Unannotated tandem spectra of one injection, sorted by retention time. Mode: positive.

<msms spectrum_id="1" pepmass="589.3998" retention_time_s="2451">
<mz_values>589.3921 587.4990 587.5523 587.3890 580.9045 586.4159 554.3837 375.2274 507.3381 219.0565 315.0824 253.0709 207.1018 323.1655 373.1947 461.3362 437.2739 487.4165 587.4364 275.8756 586.5700 398.1706</mz_values>
<intensity_values>100.0 61.1 51.4 50.3 36.0 27.4 25.7 24.6 24.6 22.3 22.3 21.7 21.1 21.1 20.6 20.0 19.4 19.4 19.4 18.9 18.9 18.3</intensity_values>
</msms>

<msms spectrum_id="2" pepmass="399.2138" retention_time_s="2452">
<mz_values>399.2122 284.9044 210.1039 204.9095 354.2644 133.0494 228.0820 262.2495 360.2455 264.2703 126.8913 236.0504 332.3112 140.0305 179.1403 130.0043 298.1477 300.1464 380.3099 396.3434 293.3659 125.0007</mz_values>
<intensity_values>100.0 8.0 7.5 7.2 7.2 6.7 6.7 6.7 6.6 6.3 5.6 5.6 5.6 5.3 5.3 5.2 5.2 5.0 5.0 5.0 4.9 4.7</intensity_values>
</msms>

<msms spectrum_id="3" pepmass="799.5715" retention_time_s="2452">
<mz_values>799.5653 796.6508 185.1016 184.0720 797.5345 472.8003 340.8863 579.3301 736.5194 226.9390 783.5717 261.0076 339.2981 755.5566 343.1374 371.1996 467.3797 264.2696 695.5481 696.4611 797.5715 333.2219</mz_values>
<intensity_values>100.0 33.6 31.3 30.8 28.0 26.5 25.1 23.2 22.8 22.3 22.3 21.3 21.3 21.3 20.8 20.8 20.8 20.4 20.4 20.4 20.4 19.9</intensity_values>
</msms>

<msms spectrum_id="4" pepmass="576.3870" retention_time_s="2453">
<mz_values>576.3837 573.3972 574.4285 212.2108 573.1887 371.1587 445.2877 507.1426 573.6173 125.1297 540.3545 573.3436 505.3719 375.2219 246.0800 417.6846 538.3867 244.2301 137.0596 439.1470 236.2032 401.8504</mz_values>
<intensity_values>100.0 82.0 57.8 46.9 46.9 46.1 43.0 43.0 40.6 39.8 39.8 39.8 38.3 36.7 35.9 35.2 35.2 34.4 33.6 32.0 31.2 30.5</intensity_values>
</msms>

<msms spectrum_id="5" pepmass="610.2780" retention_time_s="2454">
<mz_values>531.2377 610.2752 476.2250 607.4441 591.2770 485.2488 475.2429 577.3918 532.2437 559.2269 277.0996 478.2393 528.6843 387.2417 227.1279 229.9664 479.2490 515.2396 608.4204 429.1852 541.3030 435.2346</mz_values>
<intensity_values>100.0 87.3 74.5 64.5 61.8 58.2 56.3 53.6 52.7 50.0 49.1 48.2 48.2 45.5 44.6 42.7 40.9 40.9 40.9 40.0 40.0 39.1</intensity_values>
</msms>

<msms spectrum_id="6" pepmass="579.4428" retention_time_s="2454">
<mz_values>579.4387 576.3783 195.0972 577.4556 577.3720 577.8794 541.5205 107.0872 330.8952 246.1144 576.4625 184.0721 292.2429 575.3911 576.8774 173.0961 440.1447 228.9571 391.2402 525.3374 541.2474 307.9706</mz_values>
<intensity_values>100.0 52.1 44.2 37.1 31.7 22.5 21.3 18.8 18.8 18.3 18.3 17.9 17.5 17.1 17.1 16.2 16.2 15.4 15.4 15.4 15.4 15.0</intensity_values>
</msms>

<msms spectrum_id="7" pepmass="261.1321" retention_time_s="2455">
<mz_values>261.1333 235.1103 259.1314 248.1374 145.8563 220.0205 181.0409 172.0223 97.0217 119.0884 259.2948</mz_values>
<intensity_values>100.0 24.5 21.9 20.7 19.0 17.3 16.5 14.8 12.7 12.2 8.9</intensity_values>
</msms>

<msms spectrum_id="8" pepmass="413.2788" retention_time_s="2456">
<mz_values>413.2809 371.1661 302.1554 226.0532 410.2511 411.3557 289.3195 289.1469 254.1926 377.2907 372.1704 337.2717 411.3021 370.6866 159.1134 233.0775 411.2549 369.2672 299.3305 300.2362 116.0648 345.2225</mz_values>
<intensity_values>100.0 49.0 33.1 19.4 19.4 19.4 18.6 17.9 17.1 17.1 16.0 15.6 14.1 13.7 13.3 12.9 12.9 12.2 11.8 11.8 11.0 11.0</intensity_values>
</msms>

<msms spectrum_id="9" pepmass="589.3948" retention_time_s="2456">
<mz_values>589.3900 587.5533 587.4938 587.4177 555.8371 245.0859 364.1635 454.1581 455.2736 408.2996 526.3090 538.1518 556.3483 223.0994 229.0836 201.1405 324.8773 295.1334 164.0713 507.3057 587.3177 523.3609</mz_values>
<intensity_values>100.0 28.9 24.6 21.6 19.8 19.4 19.4 19.0 19.0 18.5 18.1 18.1 18.1 17.7 17.7 17.2 17.2 16.8 16.4 16.4 16.4 15.9</intensity_values>
</msms>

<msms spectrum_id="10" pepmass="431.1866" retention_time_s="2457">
<mz_values>431.1810 226.9512 429.3149 353.2658 413.3468 348.1666 261.0721 363.2304 365.1510 372.1547 360.8349 410.2068 336.1622 428.2340 232.9986 292.9404 311.2920 242.1305 371.9820 418.2583 428.3081 294.0649</mz_values>
<intensity_values>100.0 85.4 46.6 29.2 28.7 26.4 25.9 25.3 22.5 21.4 20.8 20.8 20.2 20.2 19.7 19.1 17.4 16.9 16.9 16.9 16.9 15.7</intensity_values>
</msms>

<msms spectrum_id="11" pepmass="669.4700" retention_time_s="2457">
<mz_values>669.4617 277.8584 667.4942 337.2352 158.1289 667.7939 665.5240 229.0384 272.1917 667.9379 270.9986 604.5098 631.5220 317.2083 666.9307 189.1201 270.9724 570.8677 573.2368 244.1433 118.1180 548.3411</mz_values>
<intensity_values>100.0 19.4 18.7 16.5 15.9 15.9 15.6 15.2 15.2 14.9 14.6 14.6 14.6 14.0 14.0 13.6 13.6 13.6 13.6 13.3 12.7 12.7</intensity_values>
</msms>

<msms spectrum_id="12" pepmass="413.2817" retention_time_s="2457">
<mz_values>413.2870 413.2814 371.1645 410.4848 411.3113 252.1324 372.1969 231.0687 298.3334 346.8022 172.0536 395.3069 401.2910 305.9774 177.0145 377.8318 411.3557 87.0275 221.1400 367.9613 136.0789 326.3200</mz_values>
<intensity_values>100.0 79.2 29.1 21.2 19.9 19.5 19.5 18.7 18.3 18.3 17.0 16.6 16.6 15.8 15.4 15.4 14.5 13.7 13.7 13.7 13.3 13.3</intensity_values>
</msms>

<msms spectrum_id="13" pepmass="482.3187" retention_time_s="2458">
<mz_values>479.3243 480.2550 455.5236 205.1744 172.1161 442.1370 382.7846 233.1077 202.0695 439.2488 441.3026 344.2140 358.2662 374.1984 445.2325 480.3407 441.1172 250.7917 309.1653 132.8820 245.0358 437.4654</mz_values>
<intensity_values>100.0 83.9 79.0 77.4 74.2 72.6 71.0 69.4 66.1 62.9 62.9 61.3 59.7 59.7 58.1 58.1 53.2 51.6 51.6 50.0 50.0 50.0</intensity_values>
</msms>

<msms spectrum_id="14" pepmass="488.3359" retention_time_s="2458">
<mz_values>488.3330 353.2672 485.3607 354.2618 158.9642 356.1574 205.1516 419.2716 486.3547 281.1701 222.9804 161.0131 485.3517 472.3290 275.1891 398.1510 422.3477 444.8722 486.3892 439.2936 159.9676 269.7262</mz_values>
<intensity_values>100.0 80.0 50.3 44.1 36.5 33.8 32.4 28.3 26.9 25.5 24.8 24.1 23.4 22.1 20.7 20.7 20.7 20.7 20.7 19.3 15.9 15.9</intensity_values>
</msms>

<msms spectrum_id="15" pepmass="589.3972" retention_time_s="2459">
<mz_values>589.4034 587.4083 587.5675 247.8334 587.5352 584.5778 372.1735 522.1599 264.0918 383.1738 586.7726 520.4434 125.0608 573.4410 587.3268 587.4684 158.0888 479.1921 480.3466 501.3691 549.3839 587.3654</mz_values>
<intensity_values>100.0 59.6 46.4 40.4 40.4 39.7 35.8 31.1 30.5 29.8 29.2 28.5 27.8 25.8 25.2 25.2 24.5 23.8 23.8 23.8 23.8 23.8</intensity_values>
</msms>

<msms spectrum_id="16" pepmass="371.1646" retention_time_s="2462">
<mz_values>371.1642 369.2610 368.4222 369.3497 74.0660 287.2661 186.9925 325.2465 167.0578 243.0009 333.1458 220.1502 133.1022 324.3325 283.0276 235.1590 355.0848 204.8299 368.1595 149.0758 287.0066 365.8087</mz_values>
<intensity_values>100.0 62.1 38.3 36.0 20.1 18.6 17.8 17.8 17.4 16.7 16.7 16.3 15.9 15.5 15.1 14.8 14.8 14.4 14.0 13.6 13.6 13.6</intensity_values>
</msms>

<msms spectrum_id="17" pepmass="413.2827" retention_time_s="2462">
<mz_values>413.2836 371.1614 375.2959 209.0760 372.1418 258.0407 276.0047 212.0168 411.2144 372.1574 394.3187 411.1740 244.0189 411.2628 411.2971 411.3394 372.1685 367.3853 314.2078 366.9736 386.1113</mz_values>
<intensity_values>100.0 71.8 27.7 27.2 27.2 26.1 25.6 23.6 21.0 18.5 18.5 18.5 17.9 17.4 16.4 13.8 11.8 11.3 10.3 9.2 8.2</intensity_values>
</msms>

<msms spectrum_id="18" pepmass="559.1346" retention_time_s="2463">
<mz_values>559.1316 557.4689 194.9965 167.0887 211.1114 287.2561 557.5167 223.0667 281.0536 509.9073 158.9679 264.8974 355.1786 373.0916 301.0708 281.9947 347.2172 425.3249 409.2647 481.3981 173.0778 191.0753</mz_values>
<intensity_values>100.0 9.4 6.6 6.2 5.0 5.0 4.9 4.8 4.8 4.8 4.5 4.4 4.4 4.3 4.2 4.1 4.1 4.1 4.0 4.0 3.9 3.9</intensity_values>
</msms>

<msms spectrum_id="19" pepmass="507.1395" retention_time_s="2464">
<mz_values>371.1645 439.1500 504.4148 371.1309 447.3301 372.1086 202.1149 302.9857 504.3009 505.3792 372.1729 233.1140 267.0545 419.6954 461.2941 215.9008 304.9762 373.1701 463.3255 130.1586 505.4048 329.1682</mz_values>
<intensity_values>100.0 84.5 42.2 32.1 32.1 31.0 30.0 28.3 26.2 26.2 25.1 24.1 23.5 23.0 23.0 21.9 21.9 21.9 21.9 21.4 21.4 20.8</intensity_values>
</msms>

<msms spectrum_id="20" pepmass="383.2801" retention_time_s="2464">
<mz_values>383.2771 381.2861 381.2201 341.1951 342.0590 298.2029 195.0909 210.1213 363.0977 381.3426</mz_values>
<intensity_values>100.0 39.1 35.5 31.2 27.5 26.8 25.4 24.6 18.8 8.7</intensity_values>
</msms>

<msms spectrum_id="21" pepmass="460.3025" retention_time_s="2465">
<mz_values>129.9858 457.3130 460.2972 458.3199 325.2168 457.3561 184.0800 389.2477 271.2406 413.3422 325.2605 380.2243 389.6952 355.2757 457.8484 417.3308 354.2717 326.2262 418.2048 240.9093</mz_values>
<intensity_values>100.0 100.0 87.4 63.1 46.9 42.3 40.6 40.6 38.7 36.0 34.2 30.6 30.6 29.7 27.0 23.4 22.5 21.6 9.9 6.3</intensity_values>
</msms>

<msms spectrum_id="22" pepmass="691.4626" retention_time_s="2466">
<mz_values>691.4584 689.5084 689.4302 226.9523 454.5216 687.5184 305.9488 656.4155 683.9662 147.9677 177.1199 201.1344 176.1392 513.4062 452.7974 689.6271 133.9892 473.3965 687.5757 610.2925 627.6010 166.1179</mz_values>
<intensity_values>100.0 16.5 13.8 13.6 13.6 13.4 10.9 10.7 10.7 10.5 10.5 10.5 10.1 9.5 9.3 9.1 8.9 8.9 8.9 8.7 8.7 8.5</intensity_values>
</msms>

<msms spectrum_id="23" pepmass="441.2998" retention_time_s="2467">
<mz_values>371.1608 439.2501 441.2939 301.1026 304.9720 327.2003 164.0658 439.3637 373.1520 418.1718 369.1593 193.0871 272.0598 284.0049 102.0936 399.8348 389.1673 439.1241 280.2899 421.2299 429.9881 372.1661</mz_values>
<intensity_values>100.0 77.8 76.8 28.3 24.7 24.7 24.2 22.7 21.7 21.7 20.7 20.2 20.2 20.2 19.7 19.2 18.7 18.7 18.2 17.7 17.2 16.7</intensity_values>
</msms>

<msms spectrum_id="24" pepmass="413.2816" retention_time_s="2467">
<mz_values>413.2835 371.1585 372.1672 411.3022 369.2510 223.8481 272.0368 161.1289 369.7366 116.0516 205.0117 371.2526 394.3377 280.3365 370.2620 249.0619 351.1671 299.2025 188.9555 373.1520 261.1133 314.2424</mz_values>
<intensity_values>100.0 70.3 40.6 28.9 25.6 20.3 19.5 18.3 18.3 17.1 16.7 16.3 16.3 15.9 15.9 15.4 14.6 14.2 13.8 13.8 13.4 13.4</intensity_values>
</msms>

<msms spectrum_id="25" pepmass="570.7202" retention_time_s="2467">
<mz_values>371.1626 436.1387 387.9848 185.0336 567.3837 46.0407 541.2509 568.1845 362.9225 389.2395 277.1354 326.2079 115.1087 432.9131 141.0937 345.2844 317.1650 457.3883 364.0108 430.9290 534.0472 457.2650</mz_values>
<intensity_values>100.0 72.9 61.2 56.5 56.5 55.3 55.3 54.1 51.7 51.7 50.6 47.0 45.9 45.9 43.5 43.5 40.0 40.0 38.8 38.8 38.8 37.6</intensity_values>
</msms>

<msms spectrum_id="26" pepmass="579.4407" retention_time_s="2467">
<mz_values>579.4335 576.9175 577.3754 577.2424 416.3557 195.1000 576.3732 576.4136 577.3916 577.8936 375.2682 577.3436 558.4742 577.8398 255.2236 438.2680 509.2146 544.2767 262.9000 325.1131 407.1982 284.2597</mz_values>
<intensity_values>100.0 33.3 33.3 31.4 26.7 26.2 23.8 23.3 23.3 23.3 21.9 21.9 20.9 20.9 18.6 18.6 18.6 18.1 17.6 17.6 17.6 17.1</intensity_values>
</msms>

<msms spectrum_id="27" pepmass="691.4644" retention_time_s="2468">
<mz_values>691.4595 689.5034 264.9198 362.2488 467.2720 336.2274 679.5010 406.9378 202.1203 518.3264 158.0962 325.3287 147.0982 311.1969 689.6016 183.0668 341.3086 523.4058 279.1990 441.2382 551.3253 674.4708</mz_values>
<intensity_values>100.0 30.3 16.0 15.8 15.5 14.6 14.6 13.8 13.6 13.4 12.6 12.6 12.1 12.1 12.1 11.2 10.9 10.9 10.7 10.7 10.7 10.2</intensity_values>
</msms>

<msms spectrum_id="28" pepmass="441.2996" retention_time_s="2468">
<mz_values>371.1617 441.2992 439.1502 439.2384 373.0910 439.2892 421.2447 404.9382 247.0605 438.2310 373.1786 220.1913 348.2256 179.0364 384.1944 222.9120 301.0981 372.1625 249.1784 89.9026 291.1454 395.2234</mz_values>
<intensity_values>100.0 59.2 48.1 40.3 24.9 24.9 22.7 21.9 21.5 21.5 19.7 19.3 19.3 18.9 18.5 17.2 17.2 17.2 16.7 16.3 16.3 16.3</intensity_values>
</msms>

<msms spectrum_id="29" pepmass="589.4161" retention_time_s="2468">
<mz_values>587.5452 587.3652 587.4321 273.1109 173.0779 450.2326 217.1033 523.1146 571.3328 186.0932 283.2683 407.1786 460.8366 245.1011 259.1247 293.1307 554.3790 586.3052 126.9697 356.0747 552.3905 488.8315</mz_values>
<intensity_values>100.0 92.4 81.5 62.0 59.8 57.6 56.5 51.1 51.1 50.0 48.9 47.8 47.8 45.7 45.7 45.7 45.7 45.7 44.6 43.5 43.5 41.3</intensity_values>
</msms>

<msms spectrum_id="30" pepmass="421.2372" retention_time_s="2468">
<mz_values>353.2670 354.2730 419.3048 133.0907 355.2682 418.2993 279.1625 241.2768 205.0775 270.1672 303.1447 403.2789 222.9387 174.9694 341.3637 419.2720 166.0284 363.2110 312.8727 390.9134 403.8183 212.8022</mz_values>
<intensity_values>100.0 30.2 30.2 23.0 21.4 17.7 17.3 16.9 16.5 16.5 16.5 16.5 15.7 15.3 15.3 14.5 13.7 13.7 12.9 12.9 12.5 11.7</intensity_values>
</msms>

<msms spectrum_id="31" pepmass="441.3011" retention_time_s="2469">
<mz_values>371.1637 441.2957 373.1561 373.1702 439.3011 273.1048 276.0941 313.8520 372.1632 373.2414 438.8000 438.3387 374.2065 381.9450 283.8146 398.1792 366.2427 421.2372 327.1902 422.2419 438.2812 439.1512</mz_values>
<intensity_values>100.0 81.7 46.7 43.9 28.9 27.8 27.8 25.6 25.6 25.6 25.6 24.4 23.9 23.3 22.8 22.8 22.2 22.2 21.7 21.7 21.7 20.6</intensity_values>
</msms>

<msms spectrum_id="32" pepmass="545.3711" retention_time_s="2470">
<mz_values>545.3647 417.3721 367.9804 543.4741 297.9901 407.1913 427.2428 459.3569 338.8663 479.1056 148.1158 153.1417 222.0401 504.5054 543.3846 292.1173 364.6838 511.3457 226.8074 510.3522 384.2574 521.3519</mz_values>
<intensity_values>100.0 42.3 40.8 38.7 36.6 36.6 35.9 34.5 31.7 31.7 31.0 31.0 30.3 29.6 29.6 28.2 28.2 28.2 27.5 27.5 26.8 26.8</intensity_values>
</msms>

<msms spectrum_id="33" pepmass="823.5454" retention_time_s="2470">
<mz_values>823.5361 184.0689 640.5918 819.6621 280.1674 821.6048 762.6064 350.7136 249.1505 645.1179 383.2054 206.0673 387.1323 792.5394 301.2780 617.4248 353.2697 540.3458 566.5895 685.4254 213.0231 406.6696</mz_values>
<intensity_values>100.0 23.0 22.3 21.6 21.3 20.9 20.6 19.9 19.5 19.2 17.7 17.0 16.0 16.0 15.6 15.6 15.2 14.9 14.9 14.9 14.5 14.5</intensity_values>
</msms>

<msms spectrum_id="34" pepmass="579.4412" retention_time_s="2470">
<mz_values>579.4391 576.8827 577.4024 576.4018 577.3385 330.8882 109.1055 241.0733 536.0362 545.3599 237.2500 343.1783 371.1617 577.3566 577.3762 577.4881 577.4457 141.0492 293.8842 387.1205 503.3177 577.3958</mz_values>
<intensity_values>100.0 80.4 75.3 63.8 59.4 39.1 38.4 36.2 34.1 33.3 32.6 32.6 32.6 32.6 32.6 31.9 30.4 29.7 29.0 29.0 29.0 29.0</intensity_values>
</msms>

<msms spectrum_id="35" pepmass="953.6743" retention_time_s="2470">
<mz_values>953.6770 175.1328 481.8653 156.1046 397.2312 693.4626 595.4679 133.9849 507.1381 748.4541 950.3173 509.1891 395.2358 411.2348 493.3059 885.6129 950.8999 373.1607 577.4542 679.3672 141.1650 872.5274</mz_values>
<intensity_values>100.0 35.9 34.5 33.8 33.1 33.1 32.4 31.7 31.7 31.7 31.0 29.6 28.9 28.9 28.9 28.9 28.2 27.5 27.5 27.5 26.8 26.8</intensity_values>
</msms>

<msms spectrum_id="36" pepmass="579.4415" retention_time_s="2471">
<mz_values>579.4412 577.4479 374.1600 272.1522 411.3312 562.4823 132.9875 195.1026 247.0200 493.3143 577.3845 262.8489 281.1701 446.9008 547.2794 299.2065 547.8472 576.8781 129.9975 325.2188 158.9603 159.1183</mz_values>
<intensity_values>100.0 43.3 40.0 39.2 38.3 36.7 35.8 35.0 35.0 35.0 35.0 34.2 34.2 34.2 34.2 33.3 33.3 33.3 32.5 32.5 30.8 30.8</intensity_values>
</msms>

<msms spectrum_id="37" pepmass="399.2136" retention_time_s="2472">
<mz_values>399.2180 397.2354 397.2930 379.3222 325.2048 145.0956 264.2889 129.9861 359.1551 378.3186 397.1778 145.0477 396.3920 329.2526 283.2616 396.3392 197.9746 248.0776 397.3337 285.2199 330.2585 267.1875</mz_values>
<intensity_values>100.0 85.8 25.7 24.3 23.9 21.7 21.2 20.3 19.9 19.9 19.5 18.1 18.1 17.7 16.8 16.8 16.4 14.2 14.2 13.7 13.7 12.4</intensity_values>
</msms>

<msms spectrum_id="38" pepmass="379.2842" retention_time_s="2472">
<mz_values>377.2748 376.3190 100.0760 242.9139 326.3412 156.1342 350.3779 281.0466 320.1335 322.1580 242.0003 339.1697 377.1820 307.1471 335.1670 209.0787 377.3205 333.1745 226.9479 339.8367</mz_values>
<intensity_values>100.0 80.3 63.2 63.2 56.6 55.3 52.7 47.4 43.4 42.1 39.5 38.2 36.9 35.5 31.6 30.3 29.0 21.1 19.7 15.8</intensity_values>
</msms>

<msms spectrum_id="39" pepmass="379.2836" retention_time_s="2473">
<mz_values>379.2847 377.3036 243.0226 377.2674 240.9157 256.9811 241.0979 193.1124 321.3021 337.2497 169.0457 210.1241 334.1740 311.1165 377.1848 340.1671 224.0301 264.9232 156.1418 221.0423 289.2415 155.0923</mz_values>
<intensity_values>100.0 39.4 28.9 25.0 24.0 22.6 21.2 20.2 19.7 19.7 18.8 18.8 18.8 18.3 18.3 17.3 16.8 16.3 15.9 15.9 15.9 14.9</intensity_values>
</msms>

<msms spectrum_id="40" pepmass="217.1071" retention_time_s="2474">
<mz_values>217.1044 215.1240 160.1008 202.1120</mz_values>
<intensity_values>100.0 17.9 11.8 11.8</intensity_values>
</msms>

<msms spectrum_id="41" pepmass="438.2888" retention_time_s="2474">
<mz_values>371.1644 438.2880 389.1684 327.2188 187.0442 436.2671 339.0601 372.1723 435.3632 399.2115 384.1480 373.1776 373.1549 400.3528 212.0023 235.0401 421.0287 271.2802 170.1595 347.3097 435.3096 367.7284</mz_values>
<intensity_values>100.0 33.2 22.5 20.2 18.6 16.3 16.0 15.6 15.6 15.0 14.3 14.0 13.7 13.4 13.0 13.0 13.0 12.7 12.1 11.7 11.7 11.4</intensity_values>
</msms>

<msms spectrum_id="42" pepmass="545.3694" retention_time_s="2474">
<mz_values>417.3678 371.1797 510.3339 543.2899 193.0516 363.0711 237.2162 543.2390 208.0276 275.1826 290.0912 149.1025 530.4509 543.3844 270.9919 525.3464 543.5098 134.0631 379.0930 137.0594 278.3093 409.3008</mz_values>
<intensity_values>100.0 62.3 58.8 56.5 54.1 52.9 51.8 51.8 50.6 45.9 44.7 43.5 40.0 40.0 38.8 38.8 38.8 37.6 37.6 36.5 32.9 32.9</intensity_values>
</msms>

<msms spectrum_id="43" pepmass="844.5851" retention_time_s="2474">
<mz_values>844.5789 842.6133 371.1633 402.2733 461.6657 840.5811 158.9704 369.0493 841.6434 387.1672 458.4320 487.2238 271.0705 842.0649 371.1945 507.1365 842.1439 184.0722 178.9701 385.2793 493.3763 510.1497</mz_values>
<intensity_values>100.0 54.0 46.7 30.3 30.3 30.3 29.7 28.5 27.3 25.5 25.5 25.5 24.9 24.9 24.2 24.2 24.2 23.6 23.0 23.0 23.0 23.0</intensity_values>
</msms>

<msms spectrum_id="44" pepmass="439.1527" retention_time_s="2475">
<mz_values>371.1633 372.1602 389.1753 437.2369 322.1476 212.9794 373.1476 437.2078 437.2850 130.1541 315.1534 331.0943 436.1931 265.9700 368.1825 304.0287 397.2350 88.0304 348.9947 364.3152 217.0508 339.2507</mz_values>
<intensity_values>100.0 32.3 21.4 20.2 19.8 17.1 17.1 17.1 16.3 16.0 16.0 16.0 15.6 15.2 14.8 14.4 14.0 13.2 12.1 12.1 11.7 11.7</intensity_values>
</msms>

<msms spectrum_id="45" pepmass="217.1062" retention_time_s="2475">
<mz_values>217.1057 215.1007 160.1009 201.9311 176.1212 47.9814 215.1766</mz_values>
<intensity_values>100.0 19.9 19.5 19.1 15.8 14.1 10.8</intensity_values>
</msms>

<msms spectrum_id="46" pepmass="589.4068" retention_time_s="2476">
<mz_values>589.3989 587.5336 587.4867 325.2035 587.4343 320.8709 425.1854 586.5304 554.3609 118.9755 452.4219 531.2300 525.2919 586.4455 281.0502 447.2291 261.1717 439.1521 462.3070 586.3732 106.0647 351.2202</mz_values>
<intensity_values>100.0 90.4 66.1 62.6 60.9 48.7 42.6 41.7 40.0 38.3 36.5 36.5 35.6 34.8 33.9 33.0 32.2 32.2 32.2 32.2 31.3 31.3</intensity_values>
</msms>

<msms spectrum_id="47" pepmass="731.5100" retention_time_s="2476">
<mz_values>731.5200 325.2120 396.9298 371.1655 729.6537 577.4205 729.5328 247.8492 729.8579 182.0860 372.1636 613.4229 728.4899 306.8930 146.0365 665.1751 729.4496 728.9876 389.1854 473.2894 477.3525 661.7529</mz_values>
<intensity_values>100.0 90.1 87.6 85.2 82.7 76.6 76.6 70.4 70.4 67.9 67.9 67.9 67.9 66.7 64.2 62.9 62.9 60.5 59.3 58.0 58.0 58.0</intensity_values>
</msms>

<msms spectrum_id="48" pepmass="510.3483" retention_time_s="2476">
<mz_values>510.3443 439.1519 440.1642 508.1477 129.9884 133.9871 365.0632 508.3346 507.3223 265.9665 132.9829 204.1415 309.9841 326.2478 372.1628 507.4152 381.3034 494.3616 469.3271 507.7040 373.1617 496.3628</mz_values>
<intensity_values>100.0 20.5 15.0 14.2 13.9 13.7 13.7 13.4 12.6 12.4 12.1 12.1 12.1 12.1 12.1 11.8 11.6 11.6 11.0 11.0 10.8 10.5</intensity_values>
</msms>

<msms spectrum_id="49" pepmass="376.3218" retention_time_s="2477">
<mz_values>376.3171 293.0593 263.0197 234.1443 339.1625 240.9124 358.3428 253.0615 374.1599</mz_values>
<intensity_values>100.0 34.9 30.2 29.1 25.6 24.4 23.8 15.1 8.1</intensity_values>
</msms>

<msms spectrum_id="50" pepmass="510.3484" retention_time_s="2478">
<mz_values>510.3481 373.1591 372.1623 218.1509 507.4398 508.6861 125.1298 490.3148 130.1563 306.0537 507.1440 508.5804 440.1737 121.0957 234.1079 377.0819 439.1853 270.1281 334.2829 368.1365 371.1608 126.0637</mz_values>
<intensity_values>100.0 44.7 38.6 27.9 26.4 25.9 25.4 25.4 24.9 24.4 24.4 23.4 22.8 21.8 21.3 21.3 21.3 20.3 20.3 20.3 20.3 19.8</intensity_values>
</msms>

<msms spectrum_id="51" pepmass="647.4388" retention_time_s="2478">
<mz_values>647.4346 226.9510 645.5372 371.1617 531.5645 288.6870 643.9105 153.0013 224.1313 349.2769 630.6301 378.8954 506.3919 624.4023 642.9065 215.1619 615.4637 158.9678 373.1719 374.1831 644.3745 645.0314</mz_values>
<intensity_values>100.0 19.7 16.4 16.2 15.2 13.1 12.4 11.0 11.0 10.8 10.5 10.1 9.8 9.8 9.8 9.6 9.6 9.4 9.4 9.4 9.4 9.4</intensity_values>
</msms>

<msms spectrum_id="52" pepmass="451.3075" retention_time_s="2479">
<mz_values>449.3629 380.2847 348.0070 353.2733 422.4134 389.3071 439.8401 203.0519 362.9688 449.3051 391.2883 131.0838 194.0339 392.2953 349.1768 448.3992 190.1307 321.1952 385.1779 369.2978 383.3454 389.2477</mz_values>
<intensity_values>100.0 76.9 51.9 51.9 51.0 49.0 46.2 43.3 43.3 43.3 42.3 41.3 41.3 41.3 38.5 37.5 36.5 35.6 34.6 33.7 33.7 32.7</intensity_values>
</msms>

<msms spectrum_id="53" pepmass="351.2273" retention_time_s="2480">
<mz_values>349.1872 351.2240 169.1156 213.0085 349.2437 240.9312 336.2132 125.1409 291.7535 313.2919 251.1511 299.0381 348.2965 311.1165</mz_values>
<intensity_values>100.0 42.8 25.1 24.6 24.1 22.5 19.8 17.1 16.6 16.6 16.0 15.5 15.0 13.9</intensity_values>
</msms>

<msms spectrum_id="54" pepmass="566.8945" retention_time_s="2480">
<mz_values>497.3751 226.9498 565.3347 430.9089 294.9421 527.2082 563.3823 273.1901 416.7667 325.2143 387.2417 158.9680 227.9620 431.0084 564.4147 564.3469 565.1178 431.9132 283.2719 398.1036 435.1766 519.4324</mz_values>
<intensity_values>100.0 76.4 71.7 69.8 62.3 55.7 53.8 51.9 50.0 47.2 47.2 46.2 45.3 45.3 43.4 41.5 41.5 40.6 38.7 38.7 38.7 38.7</intensity_values>
</msms>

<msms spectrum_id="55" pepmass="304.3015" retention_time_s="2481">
<mz_values>304.2983 226.7803 52.8942 203.1368 66.0241 149.1024 236.1024 184.9528 212.2364 302.2396 219.0213 165.0561 262.0369 212.9619 291.0641 271.9848</mz_values>
<intensity_values>100.0 21.2 18.9 17.9 17.2 15.9 14.6 13.6 13.6 12.9 12.2 11.3 10.9 8.6 8.6 4.3</intensity_values>
</msms>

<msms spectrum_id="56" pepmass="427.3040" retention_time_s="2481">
<mz_values>427.3029 133.0500 149.0460 226.9494 215.0860 262.0917 361.0613 359.1402 134.0516 270.2197 357.1378 125.1298 149.0139 425.3671 147.8833 269.1614 385.1777 424.3162 389.2088 184.0747 410.2267 415.2371</mz_values>
<intensity_values>100.0 55.2 36.3 35.9 26.9 25.6 22.4 21.1 20.2 18.8 18.8 18.4 18.4 17.5 17.0 17.0 17.0 16.1 15.7 15.2 14.8 14.8</intensity_values>
</msms>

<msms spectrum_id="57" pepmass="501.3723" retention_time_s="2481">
<mz_values>501.3651 467.8227 499.3505 153.0087 363.1202 226.9519 399.0922 137.0550 499.3927 139.0038 429.2675 499.4839 443.2880 499.4471 161.0409 499.3224 475.4334 431.4212 289.2042 158.9641 457.2020 325.2069</mz_values>
<intensity_values>100.0 40.9 38.3 37.6 34.9 34.2 34.2 33.6 30.9 30.2 30.2 30.2 28.2 28.2 27.5 26.8 26.2 25.5 24.8 24.2 24.2 21.5</intensity_values>
</msms>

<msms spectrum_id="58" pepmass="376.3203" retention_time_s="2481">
<mz_values>376.3185 141.0821 225.0583 205.1573 233.0288 277.1061 334.1593 307.1299 279.7844 374.3101 337.2569 200.1431 374.1666 237.1885 333.1929 204.0364 227.1248 373.1949 246.8606</mz_values>
<intensity_values>100.0 18.0 15.8 14.9 14.6 14.2 12.7 12.3 12.0 11.4 11.1 10.8 10.4 9.8 9.8 8.9 8.9 6.6 6.0</intensity_values>
</msms>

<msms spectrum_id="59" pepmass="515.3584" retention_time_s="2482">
<mz_values>379.2833 515.3591 380.2873 513.3738 122.0960 325.2109 482.3283 226.9453 331.1271 445.7962 323.2197 511.8226 512.0432 359.1369 482.7958 388.2132 328.1767 393.9834 258.1815 382.2911 469.3991 473.3806</mz_values>
<intensity_values>100.0 94.6 43.8 26.2 17.9 17.2 17.2 16.3 16.3 16.3 15.6 15.3 15.3 15.0 15.0 14.1 13.4 13.4 13.1 13.1 13.1 12.8</intensity_values>
</msms>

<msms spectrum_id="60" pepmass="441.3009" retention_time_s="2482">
<mz_values>371.1655 441.3004 438.7857 265.9896 135.1178 439.2900 438.2846 155.0676 372.1894 219.1158 372.4158 373.1610 439.1566 246.2425 435.2557 327.8777 398.0443 376.2331 439.7820 340.2444 422.3483 439.3567</mz_values>
<intensity_values>100.0 89.7 39.5 30.9 30.5 24.7 21.5 20.2 18.4 17.5 16.6 15.2 15.2 14.4 13.9 13.5 13.5 13.0 13.0 12.6 12.1 12.1</intensity_values>
</msms>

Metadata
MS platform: maXis
Sample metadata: material: plant feed; run type: medium control; dose: 2 mg per 100 uL
Study: Autism MIA mouse model 20140808
MassIVE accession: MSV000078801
